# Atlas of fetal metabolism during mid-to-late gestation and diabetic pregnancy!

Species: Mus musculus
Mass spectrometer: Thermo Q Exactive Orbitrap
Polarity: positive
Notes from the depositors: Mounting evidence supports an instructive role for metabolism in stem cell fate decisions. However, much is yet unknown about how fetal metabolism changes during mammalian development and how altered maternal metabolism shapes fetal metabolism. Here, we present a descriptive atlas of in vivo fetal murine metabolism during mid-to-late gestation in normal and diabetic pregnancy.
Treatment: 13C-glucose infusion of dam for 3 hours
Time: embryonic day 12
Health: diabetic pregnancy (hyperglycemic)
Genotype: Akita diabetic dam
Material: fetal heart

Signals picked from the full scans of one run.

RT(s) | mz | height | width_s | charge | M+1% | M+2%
327 | 501.0567 | 1.2e5 | 22 | 1 | 14 | -
327 | 412.1399 | 1.2e5 | 25 | - | - | -
327 | 82.9894 | 6.9e4 | 22 | - | - | -
327 | 418.1642 | 6.8e4 | 28 | - | - | -
327 | 212.0529 | 6.7e4 | 22 | - | - | -
327 | 101.0603 | 6.6e4 | 25 | - | - | -
327 | 246.1101 | 6.5e4 | 19 | - | - | -
327 | 634.1680 | 6.4e4 | 25 | - | - | -
327 | 509.0426 | 6.0e4 | 25 | - | - | -
327 | 231.0976 | 5.6e4 | 25 | - | - | -
327 | 653.0922 | 5.5e4 | 25 | - | - | -
327 | 266.1235 | 4.8e4 | 44 | - | - | -
327 | 320.1104 | 4.7e4 | 19 | - | - | -
327 | 487.0603 | 4.0e4 | 19 | - | - | -
327 | 642.1532 | 3.7e4 | 22 | - | - | -
327 | 261.0849 | 3.6e4 | 25 | - | - | -
327 | 430.0686 | 3.6e4 | 25 | - | - | -
327 | 839.1338 | 3.6e4 | 19 | - | - | -
327 | 630.1131 | 2.9e4 | 19 | - | - | -
327 | 322.1260 | 2.9e4 | 22 | - | - | -
327 | 512.1467 | 2.8e4 | 19 | - | - | -
327 | 230.1024 | 2.7e4 | 31 | - | - | -
327 | 240.1344 | 2.2e4 | 41 | - | - | -
327 | 762.5956 | 1.7e4 | 19 | - | - | -
327 | 213.1123 | 1.7e4 | 37 | - | - | -
330 | 645.1066 | 2.4e5 | 25 | 1 | 16 | -
330 | 212.1299 | 1.8e5 | 37 | - | - | -
330 | 282.1196 | 1.8e5 | 25 | - | - | -
330 | 201.0426 | 1.4e5 | 19 | - | - | -
330 | 194.0484 | 1.4e5 | 38 | - | - | -
330 | 631.1104 | 1.1e5 | 25 | 1 | 24 | -
330 | 439.0539 | 9.9e4 | 25 | - | - | -
330 | 212.1119 | 7.3e4 | 28 | - | - | -
330 | 165.0312 | 6.1e4 | 22 | - | - | -
330 | 212.1366 | 5.7e4 | 34 | - | - | -
330 | 639.0900 | 5.1e4 | 25 | - | - | -
330 | 212.1170 | 4.7e4 | 34 | - | - | -
330 | 129.1025 | 4.7e4 | 28 | - | - | -
330 | 201.0339 | 3.8e4 | 19 | - | - | -
330 | 861.1164 | 3.3e4 | 19 | - | - | -
330 | 447.0388 | 2.6e4 | 19 | - | - | -
330 | 512.1658 | 2.6e4 | 12 | - | - | -
330 | 359.1845 | 2.5e4 | 28 | - | - | -
330 | 183.0419 | 2.5e4 | 19 | - | - | -
330 | 178.0355 | 1.7e4 | 53 | - | - | -
330 | 759.5720 | 1.7e4 | 25 | - | - | -
333 | 396.1086 | 2.6e5 | 19 | 1 | 12 | -
333 | 445.0610 | 1.4e5 | 34 | - | - | -
333 | 816.2218 | 1.4e5 | 28 | 1 | 44 | -
333 | 518.1764 | 1.4e5 | 19 | - | - | -
333 | 526.1620 | 1.3e5 | 19 | 1 | 19 | -
333 | 213.0944 | 1.2e5 | 44 | - | - | -
333 | 529.2190 | 1.2e5 | 15 | - | - | -
333 | 192.0868 | 8.5e4 | 22 | - | - | -
333 | 222.0972 | 7.2e4 | 37 | - | - | -
333 | 295.1290 | 7.2e4 | 28 | - | - | -
333 | 656.1487 | 6.7e4 | 34 | - | - | -
333 | 525.1658 | 4.0e4 | 12 | - | - | -
333 | 168.0689 | 3.5e4 | 79 | - | - | -
333 | 246.1337 | 3.2e4 | 34 | - | - | -
333 | 167.0453 | 3.0e4 | 31 | - | - | -
333 | 158.0448 | 2.9e4 | 18 | - | - | -
333 | 339.1765 | 2.8e4 | 12 | - | - | -
333 | 604.1396 | 2.6e4 | 15 | - | - | -
333 | 160.9667 | 2.4e4 | 19 | - | - | -
333 | 238.1285 | 2.4e4 | 47 | - | - | -
333 | 111.0210 | 2.3e4 | 18 | - | - | -
333 | 228.2323 | 2.2e4 | 69 | - | - | -
333 | 288.1443 | 1.9e4 | 12 | - | - | -
333 | 213.1597 | 1.9e4 | 56 | - | - | -
333 | 614.1799 | 1.8e4 | 50 | - | - | -
333 | 605.0299 | 1.8e4 | 22 | - | - | -
333 | 180.1596 | 1.4e4 | 22 | - | - | -
336 | 616.1768 | 1.8e5 | 117 | 1 | 41 | 13
336 | 212.0623 | 1.7e5 | 38 | - | - | -
336 | 224.1129 | 1.6e5 | 37 | - | - | -
336 | 422.1050 | 1.2e5 | 19 | - | - | -
336 | 356.2178 | 1.2e5 | 19 | - | - | -
336 | 276.1958 | 1.2e5 | 278 | - | - | -
336 | 278.1234 | 6.9e4 | 22 | - | - | -
336 | 212.1088 | 4.9e4 | 47 | - | - | -
336 | 147.0766 | 4.4e4 | 41 | - | - | -
336 | 292.1504 | 4.0e4 | 12 | - | - | -
336 | 167.1544 | 3.9e4 | 28 | - | - | -
336 | 421.1086 | 3.6e4 | 15 | - | - | -
336 | 235.0924 | 3.5e4 | 31 | - | - | -
336 | 196.0970 | 3.5e4 | 28 | - | - | -
336 | 461.0350 | 3.4e4 | 28 | - | - | -
336 | 667.0880 | 3.2e4 | 28 | - | - | -
336 | 500.0821 | 3.0e4 | 15 | - | - | -
336 | 84.0814 | 2.6e4 | 25 | - | - | -
336 | 245.0770 | 2.2e4 | 15 | - | - | -
336 | 298.2742 | 1.9e4 | 22 | - | - | -
336 | 164.0741 | 1.6e4 | 15 | - | - | -
339 | 175.0715 | 1.9e5 | 22 | - | - | -
339 | 212.0867 | 1.8e5 | 28 | - | - | -
339 | 118.0523 | 1.4e5 | 18 | - | - | -
339 | 341.1740 | 9.9e4 | 18 | - | - | -
339 | 206.1387 | 9.6e4 | 22 | - | - | -
339 | 210.0432 | 6.5e4 | 22 | - | - | -
